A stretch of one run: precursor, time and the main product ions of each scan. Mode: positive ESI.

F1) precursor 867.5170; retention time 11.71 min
Product m/z;Rel. Int.
184.0724;7
309.1655;16
325.0900;10
381.1543;11
581.3271;12
582.3333;7
863.6260;7
865.5471;15
865.6235;14
867.5075;100

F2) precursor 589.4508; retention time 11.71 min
Product m/z;Rel. Int.
121.0621;5
209.1042;4
211.0557;6
229.1234;5
244.1366;5
479.2631;8
586.5320;13
587.4274;14
587.5305;16
589.4445;100

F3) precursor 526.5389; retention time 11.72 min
Product m/z;Rel. Int.
253.1175;6
454.4424;7
456.4505;16
523.3809;12
523.5086;6
523.8505;13
524.3521;10
524.4666;7
524.5151;31
526.5333;100

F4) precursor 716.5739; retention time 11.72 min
Product m/z;Rel. Int.
262.2548;43
534.4890;38
696.5347;63
697.5452;63
712.5882;38
713.4829;39
713.5232;37
714.4752;42
714.5964;52
716.5674;100

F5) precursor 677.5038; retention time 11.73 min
Product m/z;Rel. Int.
175.0823;3
233.0797;4
239.0919;6
279.0875;4
505.2821;4
507.2860;3
617.4009;5
674.4622;6
675.4613;5
677.4948;100

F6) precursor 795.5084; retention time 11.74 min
Product m/z;Rel. Int.
129.0926;7
184.0709;7
235.2016;6
309.2474;7
493.2749;33
543.2901;8
544.2907;9
792.4737;6
793.5322;11
795.5006;100

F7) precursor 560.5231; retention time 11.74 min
Product m/z;Rel. Int.
103.0552;5
105.0682;5
275.1197;4
456.4581;5
458.4744;6
491.4930;8
557.4296;8
558.4407;12
558.5058;22
560.5187;100

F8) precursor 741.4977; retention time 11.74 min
Product m/z;Rel. Int.
253.0696;24
313.2729;13
325.2383;16
379.2175;22
383.2040;17
391.2138;13
563.4668;23
564.4736;25
685.4774;16
741.4916;100

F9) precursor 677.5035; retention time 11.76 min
Product m/z;Rel. Int.
221.0807;3
237.0733;5
239.0930;10
279.0859;5
505.2765;3
674.4587;4
674.5333;5
675.4636;4
675.5788;4
677.4949;100

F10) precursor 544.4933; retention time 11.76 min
Product m/z;Rel. Int.
103.0511;3
105.0691;10
390.3130;3
444.4538;3
525.3586;3
529.4089;3
541.5448;3
542.4675;9
542.5565;4
544.4865;100

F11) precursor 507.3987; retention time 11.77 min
Product m/z;Rel. Int.
114.0532;25
211.0565;19
239.1464;16
308.1990;36
309.1981;22
420.3276;16
440.4269;23
441.4294;21
505.3546;39
507.3926;100

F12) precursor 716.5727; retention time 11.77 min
Product m/z;Rel. Int.
250.2518;24
262.2524;100
263.2554;35
534.4894;46
535.4905;25
696.5367;69
697.5424;53
698.5391;21
713.4661;29
716.5653;46

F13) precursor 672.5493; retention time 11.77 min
Product m/z;Rel. Int.
165.0870;23
191.0709;25
237.0742;29
279.0854;40
502.3199;23
505.2671;26
595.4310;28
610.4751;31
670.5233;25
672.5412;100

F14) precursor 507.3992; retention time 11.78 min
Product m/z;Rel. Int.
105.0684;7
114.0558;9
210.1279;7
308.2037;21
309.2045;9
420.3298;15
440.4261;15
441.4291;7
505.3483;13
507.3930;100

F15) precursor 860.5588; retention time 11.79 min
Product m/z;Rel. Int.
314.1733;12
321.1354;13
330.1780;12
332.1856;23
360.1821;13
378.1866;17
800.5358;16
858.5343;64
858.6442;11
860.5485;100

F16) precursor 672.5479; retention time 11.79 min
Product m/z;Rel. Int.
233.0776;34
239.0882;32
291.2336;33
382.2257;41
456.2929;55
483.2960;31
512.3560;31
610.4651;50
617.3954;35
672.5416;100

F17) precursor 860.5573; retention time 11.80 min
Product m/z;Rel. Int.
321.1278;7
332.1869;13
360.1778;21
378.1877;11
382.1629;7
744.4427;8
800.5244;16
801.5262;15
858.5302;38
860.5487;100

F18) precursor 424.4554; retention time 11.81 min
Product m/z;Rel. Int.
264.0504;7
305.0670;7
306.7749;7
422.2087;12
424.4502;100

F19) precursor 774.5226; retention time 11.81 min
Product m/z;Rel. Int.
277.1012;39
295.1125;30
309.2392;100
334.1660;43
519.2891;36
611.4675;29
714.4893;29
755.5022;33
772.4965;63
772.5471;79

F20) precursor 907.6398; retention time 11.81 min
Product m/z;Rel. Int.
210.0913;6
299.0547;7
471.3555;7
525.5363;7
700.7546;6
903.5331;8
904.5571;12
904.6786;6
905.5220;8
907.6316;100

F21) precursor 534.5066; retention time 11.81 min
Product m/z;Rel. Int.
105.0687;7
255.1554;8
282.2789;7
298.2451;8
491.4442;6
518.4092;8
531.3851;11
531.4697;8
532.4875;66
534.5011;100

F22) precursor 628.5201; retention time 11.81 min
Product m/z;Rel. Int.
133.0827;26
146.1220;23
165.0894;43
243.1163;29
485.3450;78
611.4741;49
625.4078;30
625.5805;31
626.5346;46
628.5197;100

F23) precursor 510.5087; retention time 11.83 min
Product m/z;Rel. Int.
229.0703;2
286.2521;2
440.4236;10
441.4337;3
442.4401;5
443.4385;4
444.4617;5
507.4726;5
508.4845;4
510.5031;100

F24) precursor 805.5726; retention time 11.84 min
Product m/z;Rel. Int.
146.1167;29
273.1837;9
435.2283;10
745.4988;12
791.5467;9
800.5345;14
801.9911;11
802.5458;21
802.6561;10
805.5638;100

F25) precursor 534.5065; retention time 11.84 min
Product m/z;Rel. Int.
311.2888;8
420.0693;8
466.4382;12
486.3528;8
515.4257;7
519.4247;8
524.3569;8
531.4037;8
532.4865;100
534.5009;69

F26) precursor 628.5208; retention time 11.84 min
Product m/z;Rel. Int.
243.1252;44
293.2010;30
359.2034;35
485.3460;65
486.3448;39
611.5011;44
625.5499;34
625.6054;53
626.5568;52
628.5243;100

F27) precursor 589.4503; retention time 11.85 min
Product m/z;Rel. Int.
167.0714;4
195.0660;7
199.0922;6
213.0756;10
215.0901;5
421.2554;3
533.3772;4
586.5358;4
587.5326;5
589.4456;100

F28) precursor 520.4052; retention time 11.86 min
Product m/z;Rel. Int.
149.0961;9
163.1124;7
191.1064;11
208.1349;5
250.1449;26
251.1483;8
278.1387;8
296.1488;10
518.4778;8
520.4009;100

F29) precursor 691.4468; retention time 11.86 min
Product m/z;Rel. Int.
205.0859;19
223.0961;9
233.0811;15
251.0930;35
269.0999;9
519.2960;10
631.4224;11
688.4825;9
689.4771;11
691.4404;100

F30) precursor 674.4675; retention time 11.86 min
Product m/z;Rel. Int.
165.0899;16
294.1348;42
335.2209;23
361.2340;11
392.2831;13
421.2565;19
478.3195;13
529.3806;11
672.5428;31
674.4639;100

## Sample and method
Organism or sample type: Cyanobacteria
Instrument: maXis
Preparation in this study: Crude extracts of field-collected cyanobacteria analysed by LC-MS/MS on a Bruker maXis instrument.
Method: maXis LC-MS/MS
Material: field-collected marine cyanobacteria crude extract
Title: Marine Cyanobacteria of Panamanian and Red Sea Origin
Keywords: cyanobacteria
